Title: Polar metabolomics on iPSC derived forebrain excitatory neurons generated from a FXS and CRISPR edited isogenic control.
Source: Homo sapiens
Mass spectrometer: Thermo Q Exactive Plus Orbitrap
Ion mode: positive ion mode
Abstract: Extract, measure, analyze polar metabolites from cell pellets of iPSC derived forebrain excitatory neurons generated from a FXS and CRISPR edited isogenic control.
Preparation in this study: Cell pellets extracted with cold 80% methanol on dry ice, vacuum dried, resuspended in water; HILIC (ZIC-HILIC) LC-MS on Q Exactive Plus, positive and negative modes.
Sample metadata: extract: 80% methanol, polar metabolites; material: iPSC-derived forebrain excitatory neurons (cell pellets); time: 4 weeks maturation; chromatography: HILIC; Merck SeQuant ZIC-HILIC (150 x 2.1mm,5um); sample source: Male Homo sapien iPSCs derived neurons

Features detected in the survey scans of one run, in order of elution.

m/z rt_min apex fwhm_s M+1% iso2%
384.772 1.99 3.9e5 9 - -
256.850 1.99 3.8e5 9 - -
430.243 1.99 3.7e5 10 - -
720.553 1.99 3.7e5 20 38 -
421.317 1.99 3.6e5 9 - -
744.589 1.99 3.2e5 17 51 -
293.191 1.99 2.6e5 11 - -
371.198 1.99 2.4e5 9 - -
81.730 1.99 2.4e5 20 - -
386.196 1.99 2.3e5 7 - -
399.250 1.99 2.0e5 7 - -
452.249 1.99 1.9e5 9 - -
440.358 1.99 1.7e5 9 - -
576.410 1.99 1.6e5 10 - -
702.507 1.99 1.6e5 7 - -
716.558 1.99 1.5e5 17 - -
309.206 1.99 1.3e5 11 - -
281.247 1.99 1.1e5 9 - -
294.206 1.99 1.1e5 9 - -
337.273 1.99 1.0e5 11 - -
295.227 2.01 3.6e5 11 - -
125.000 2.01 2.8e5 16 - -
297.242 2.01 2.3e5 14 - -
308.279 2.01 2.1e5 7 - -
352.305 2.01 2.1e5 11 - -
718.573 2.01 2.1e5 20 - -
416.227 2.01 2.0e5 7 - -
436.254 2.01 1.7e5 9 - -
427.305 2.01 1.4e5 9 - -
386.254 2.01 1.3e5 10 - -
392.228 2.04 3.3e5 11 - -
291.253 2.04 3.0e5 10 - -
362.217 2.04 3.0e5 9 - -
359.164 2.04 2.8e5 11 - -
107.086 2.04 2.5e5 23 - -
413.176 2.04 2.5e5 11 - -
748.582 2.04 2.4e5 23 - -
335.279 2.04 2.4e5 9 - -
346.222 2.04 2.3e5 9 - -
474.249 2.04 2.2e5 6 - -
129.055 2.04 2.2e5 14 - -
157.086 2.04 2.1e5 18 - -
111.044 2.04 2.0e5 20 - -
396.332 2.04 2.0e5 14 - -
357.169 2.04 2.0e5 6 - -
279.232 2.04 2.0e5 20 - -
420.259 2.04 1.4e5 9 - -
558.319 2.04 1.4e5 9 - -
450.270 2.04 1.4e5 9 - -
415.175 2.04 1.4e5 7 - -
402.191 2.04 1.2e5 6 - -
95.086 2.06 5.0e5 26 - -
385.164 2.06 4.9e5 11 - -
402.248 2.06 4.9e5 13 - -
123.117 2.06 4.4e5 17 - -
249.112 2.06 4.3e5 11 - -
147.065 2.06 4.2e5 9 - -
400.233 2.06 4.2e5 9 - -
227.128 2.06 3.7e5 24 - -
336.202 2.06 3.7e5 21 - -
460.269 2.06 3.4e5 16 - -
119.086 2.06 3.3e5 16 - -
448.233 2.06 3.0e5 18 - -
253.180 2.06 2.8e5 9 - -
360.238 2.06 2.8e5 10 - -
132.081 2.06 2.8e5 13 - -
181.122 2.06 2.7e5 18 - -
101.060 2.06 2.7e5 23 - -
177.091 2.06 2.6e5 17 - -
358.222 2.06 2.6e5 13 - -
530.289 2.06 2.6e5 10 - -
737.579 2.06 2.5e5 16 - -
93.070 2.06 2.3e5 9 - -
747.609 2.06 2.3e5 14 - -
485.358 2.06 2.2e5 10 - -
209.153 2.06 2.2e5 27 - -
221.117 2.06 2.2e5 23 - -
364.233 2.06 2.0e5 13 - -
720.588 2.06 1.9e5 26 - -
135.081 2.06 1.9e5 23 - -
344.243 2.06 1.9e5 9 - -
764.604 2.06 1.7e5 24 - -
133.101 2.06 1.7e5 24 - -
149.132 2.06 1.6e5 10 - -
341.196 2.06 1.6e5 7 - -
83.050 2.06 1.6e5 7 - -
678.506 2.06 1.5e5 18 - -
311.222 2.06 1.5e5 11 - -
394.243 2.06 1.4e5 7 - -
304.212 2.06 1.4e5 9 - -
322.186 2.06 1.4e5 7 - -
147.117 2.06 1.3e5 18 - -
161.132 2.06 1.3e5 18 - -
281.175 2.06 1.3e5 10 - -
706.588 2.06 1.3e5 19 - -
175.112 2.06 1.2e5 10 - -
446.275 2.06 1.1e5 9 - -
109.101 2.08 5.2e5 20 - -
732.608 2.08 5.1e5 21 - -
165.091 2.08 4.9e5 18 - -
